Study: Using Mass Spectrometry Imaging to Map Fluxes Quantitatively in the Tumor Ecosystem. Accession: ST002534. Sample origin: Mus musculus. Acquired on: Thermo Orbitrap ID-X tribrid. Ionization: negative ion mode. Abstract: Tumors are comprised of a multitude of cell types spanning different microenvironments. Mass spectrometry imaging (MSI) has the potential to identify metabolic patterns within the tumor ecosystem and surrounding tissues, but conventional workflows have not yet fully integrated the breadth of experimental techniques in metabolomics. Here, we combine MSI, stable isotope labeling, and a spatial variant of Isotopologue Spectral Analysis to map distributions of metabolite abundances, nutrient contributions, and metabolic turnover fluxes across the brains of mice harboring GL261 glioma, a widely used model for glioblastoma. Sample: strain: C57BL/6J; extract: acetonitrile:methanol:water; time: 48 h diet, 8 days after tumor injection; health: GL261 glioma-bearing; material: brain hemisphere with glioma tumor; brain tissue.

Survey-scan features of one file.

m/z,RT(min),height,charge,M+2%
514.954,9.23,6.6e3,-,-
102.056,9.23,5.3e3,-,-
157.123,9.23,4.9e3,-,-
75.962,9.23,4.6e3,-,-
121.029,9.23,3.2e3,-,-
259.023,9.23,2.1e3,-,-
87.003,9.23,2.1e3,-,-
86.975,9.27,2.5e4,-,-
112.052,9.27,2.0e4,-,-
157.949,9.27,6.2e3,-,-
123.902,9.27,5.2e3,-,-
105.936,9.27,4.1e3,-,-
148.040,9.27,3.7e3,-,-
144.975,9.27,3.3e3,-,-
174.964,9.27,3.1e3,-,-
80.965,9.27,3.1e3,-,-
179.056,9.27,2.7e3,-,-
608.883,9.27,2.6e3,-,-
124.040,9.27,2.5e3,-,-
156.953,9.27,2.5e3,-,-
77.970,9.27,2.4e3,-,-
125.900,9.27,2.2e3,-,-
154.947,9.27,1.8e3,-,-
174.966,9.27,1.7e3,-,-
174.967,9.27,1.5e3,-,-
93.001,9.30,3.2e4,-,-
91.021,9.30,2.5e4,-,-
234.920,9.30,7.3e3,-,-
90.971,9.30,6.8e3,-,-
87.009,9.30,5.6e3,-,-
572.813,9.30,4.4e3,-,-
309.046,9.30,1.7e3,-,-
610.796,9.30,1.5e3,-,-
99.926,9.33,5.4e3,-,-
93.019,9.33,4.7e3,-,-
102.056,9.33,4.4e3,-,-
117.929,9.33,2.4e3,-,-
115.040,9.33,1.6e3,-,-
78.967,9.33,1.5e3,-,-
178.051,9.36,3.8e3,-,-
231.015,9.36,2.2e3,-,-
172.958,9.36,1.9e3,-,-
166.054,9.40,6.8e3,-,-
125.900,9.43,2.5e3,-,-
702.851,9.43,2.2e3,-,-
748.776,9.43,2.0e3,-,-
392.877,9.46,2.2e4,-,-
350.914,9.46,1.7e4,-,-
550.830,9.46,6.1e3,-,-
608.884,9.46,3.2e3,-,-
461.867,9.46,2.3e3,-,-
666.857,9.46,1.7e3,-,-
78.966,9.46,1.6e3,-,-
527.889,9.46,1.6e3,-,-
610.798,9.46,1.5e3,-,-
567.882,9.46,1.5e3,-,-
94.990,9.49,9.5e3,-,-
100.986,9.49,6.1e3,-,-
123.902,9.49,5.6e3,-,-
90.028,9.49,3.0e3,-,-
482.845,9.49,2.0e3,1,-
632.779,9.49,1.6e3,-,-
160.949,9.49,1.5e3,-,-
174.988,9.52,1.3e4,1,-
138.935,9.52,6.6e3,-,-
275.882,9.52,4.4e3,-,-
99.020,9.52,3.5e3,-,-
173.009,9.52,2.9e3,-,-
724.833,9.52,2.6e3,-,-
157.123,9.56,5.5e3,1,-
351.924,9.56,4.6e3,-,-
760.897,9.56,1.9e3,-,-
82.030,9.56,1.7e3,-,-
166.957,9.56,1.7e3,-,-
244.871,9.56,1.7e3,-,-
155.002,9.56,1.6e3,-,-
86.975,9.59,2.6e4,-,-
157.949,9.59,5.7e3,-,-
99.926,9.59,4.4e3,-,-
272.934,9.59,4.1e3,-,-
91.040,9.59,3.6e3,-,-
130.087,9.59,3.4e3,-,-
200.953,9.59,3.0e3,-,-
111.009,9.59,2.9e3,-,-
74.025,9.59,2.6e3,-,-
272.888,9.59,1.9e3,-,-
274.877,9.59,1.9e3,-,-
106.965,9.59,1.9e3,-,-
538.859,9.59,1.9e3,-,-
97.041,9.59,1.9e3,-,-
334.849,9.59,1.7e3,-,-
210.992,9.59,1.7e3,-,-
452.844,9.59,1.6e3,-,-
102.056,9.62,5.0e3,-,-
75.962,9.62,4.6e3,-,-
87.003,9.62,3.0e3,-,-
434.833,9.62,2.1e3,-,-
112.986,9.65,1.5e4,-,-
234.920,9.65,6.8e3,-,-
100.986,9.65,6.4e3,-,-
